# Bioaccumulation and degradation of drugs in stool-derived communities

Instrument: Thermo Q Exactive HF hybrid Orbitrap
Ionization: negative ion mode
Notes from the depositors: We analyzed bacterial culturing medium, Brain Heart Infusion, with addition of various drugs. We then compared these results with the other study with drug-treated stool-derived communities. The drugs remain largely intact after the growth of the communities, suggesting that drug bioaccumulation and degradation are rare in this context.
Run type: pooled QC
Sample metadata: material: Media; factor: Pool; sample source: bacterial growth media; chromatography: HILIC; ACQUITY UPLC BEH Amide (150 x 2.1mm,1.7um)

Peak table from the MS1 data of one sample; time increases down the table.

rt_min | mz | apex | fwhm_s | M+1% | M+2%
2.33 | 454.776 | 1.8e5 | 3 | - | -
2.33 | 538.738 | 1.5e5 | 3 | - | -
2.33 | 282.036 | 1.4e5 | 2 | - | -
2.33 | 211.082 | 1.3e5 | 4 | - | -
2.33 | 622.699 | 1.3e5 | 2 | - | -
2.33 | 345.086 | 1.2e5 | 2 | - | -
2.34 | 310.151 | 8.4e5 | 2 | 11 | -
2.34 | 429.218 | 5.0e5 | 3 | 16 | -
2.34 | 196.946 | 2.7e5 | 4 | - | -
2.34 | 389.194 | 2.1e5 | 3 | - | -
2.34 | 439.220 | 2.0e5 | 3 | - | -
2.34 | 176.092 | 2.0e5 | 3 | - | -
2.34 | 181.073 | 1.5e5 | 1 | - | -
2.34 | 141.066 | 1.4e5 | 2 | - | -
2.34 | 243.171 | 1.4e5 | 5 | - | -
2.34 | 294.154 | 1.4e5 | 3 | - | -
2.34 | 282.156 | 1.4e5 | 2 | - | -
2.34 | 456.774 | 1.2e5 | 3 | - | -
2.34 | 318.158 | 1.2e6 | 2 | - | -
2.34 | 311.102 | 8.7e5 | 3 | 12 | -
2.34 | 332.165 | 5.3e5 | 3 | 14 | -
2.34 | 364.163 | 3.4e5 | 2 | - | -
2.34 | 228.088 | 1.2e5 | 2 | - | -
2.35 | 333.178 | 4.9e5 | 3 | - | -
2.35 | 287.173 | 4.6e5 | 2 | - | -
2.35 | 237.099 | 2.6e5 | 2 | - | -
2.35 | 395.063 | 1.5e5 | 3 | - | -
2.36 | 293.151 | 5.9e5 | 4 | - | -
2.36 | 185.045 | 3.8e5 | 3 | - | -
2.36 | 147.066 | 1.7e5 | 10 | - | -
2.36 | 228.137 | 1.6e5 | 3 | - | -
2.36 | 323.149 | 1.6e5 | 2 | - | -
2.36 | 232.119 | 1.4e5 | 3 | - | -
2.37 | 357.215 | 5.0e5 | 3 | 19 | -
2.37 | 61.987 | 4.0e5 | 2 | - | -
2.37 | 362.176 | 2.8e5 | 2 | - | -
2.37 | 210.124 | 2.7e5 | 3 | - | -
2.37 | 455.288 | 2.7e5 | 2 | - | -
2.37 | 263.117 | 2.6e5 | 2 | - | -
2.37 | 229.050 | 2.4e5 | 2 | - | -
2.37 | 279.099 | 2.0e5 | 2 | - | -
2.37 | 528.340 | 1.8e5 | 2 | - | -
2.37 | 421.222 | 1.7e5 | 2 | - | -
2.37 | 260.071 | 1.5e5 | 3 | - | -
2.37 | 612.337 | 1.2e5 | 2 | - | -
2.37 | 336.170 | 6.4e5 | 2 | 18 | 34
2.37 | 265.989 | 6.3e5 | 2 | - | -
2.37 | 360.131 | 6.1e5 | 2 | - | -
2.37 | 210.088 | 5.7e5 | 2 | - | -
2.37 | 229.083 | 5.5e5 | 3 | - | -
2.37 | 364.188 | 4.6e5 | 3 | 18 | -
2.37 | 348.160 | 4.4e5 | 3 | 19 | -
2.37 | 480.257 | 4.2e5 | 3 | 19 | -
2.37 | 448.230 | 4.1e5 | 3 | 19 | -
2.37 | 377.194 | 3.8e5 | 3 | - | -
2.37 | 401.241 | 3.6e5 | 2 | - | -
2.37 | 334.178 | 2.8e5 | 2 | - | -
2.37 | 172.061 | 2.7e5 | 2 | - | -
2.37 | 231.992 | 2.6e5 | 2 | - | -
2.37 | 272.125 | 2.6e5 | 3 | - | -
2.37 | 389.182 | 2.4e5 | 3 | - | -
2.37 | 94.994 | 2.3e5 | 5 | - | -
2.37 | 194.012 | 2.2e5 | 2 | - | -
2.37 | 385.246 | 2.0e5 | 2 | - | -
2.37 | 94.980 | 1.6e5 | 3 | - | -
2.37 | 415.256 | 1.6e5 | 3 | - | -
2.37 | 267.986 | 1.5e5 | 2 | - | -
2.37 | 456.181 | 1.5e5 | 2 | - | -
2.37 | 424.122 | 1.5e5 | 3 | - | -
2.37 | 180.899 | 1.4e5 | 3 | - | -
2.37 | 461.241 | 1.4e5 | 2 | - | -
2.37 | 162.839 | 1.4e5 | 2 | - | -
2.37 | 274.022 | 1.3e5 | 2 | - | -
2.37 | 477.283 | 1.3e5 | 2 | - | -
2.37 | 346.162 | 1.3e5 | 3 | - | -
2.37 | 500.225 | 1.2e5 | 2 | - | -
2.38 | 527.247 | 1.2e6 | 2 | 22 | -
2.38 | 266.088 | 9.0e5 | 2 | - | -
2.38 | 256.059 | 8.3e5 | 2 | - | -
2.38 | 68.995 | 8.2e5 | 10 | - | -
2.38 | 71.013 | 6.8e5 | 4 | - | -
2.38 | 254.067 | 6.3e5 | 2 | 20 | -
2.38 | 189.040 | 5.9e5 | 2 | - | -
2.38 | 406.105 | 5.1e5 | 2 | - | -
2.38 | 366.046 | 5.0e5 | 2 | - | -
2.38 | 201.088 | 4.6e5 | 2 | - | -
2.38 | 350.172 | 4.5e5 | 2 | - | -
2.38 | 220.082 | 3.4e5 | 2 | - | -
2.38 | 320.102 | 3.3e5 | 2 | - | -
2.38 | 284.071 | 3.3e5 | 2 | - | -
2.38 | 275.089 | 3.3e5 | 3 | - | -
2.38 | 360.099 | 3.2e5 | 2 | - | -
2.38 | 242.052 | 3.2e5 | 2 | - | -
2.38 | 356.138 | 3.1e5 | 2 | - | -
2.38 | 491.194 | 3.1e5 | 2 | 29 | -
2.38 | 537.305 | 3.0e5 | 3 | - | -
2.38 | 361.107 | 2.7e5 | 3 | - | -
2.38 | 317.021 | 2.6e5 | 2 | - | -
2.38 | 352.165 | 2.5e5 | 2 | - | -
2.38 | 258.056 | 2.4e5 | 2 | - | -
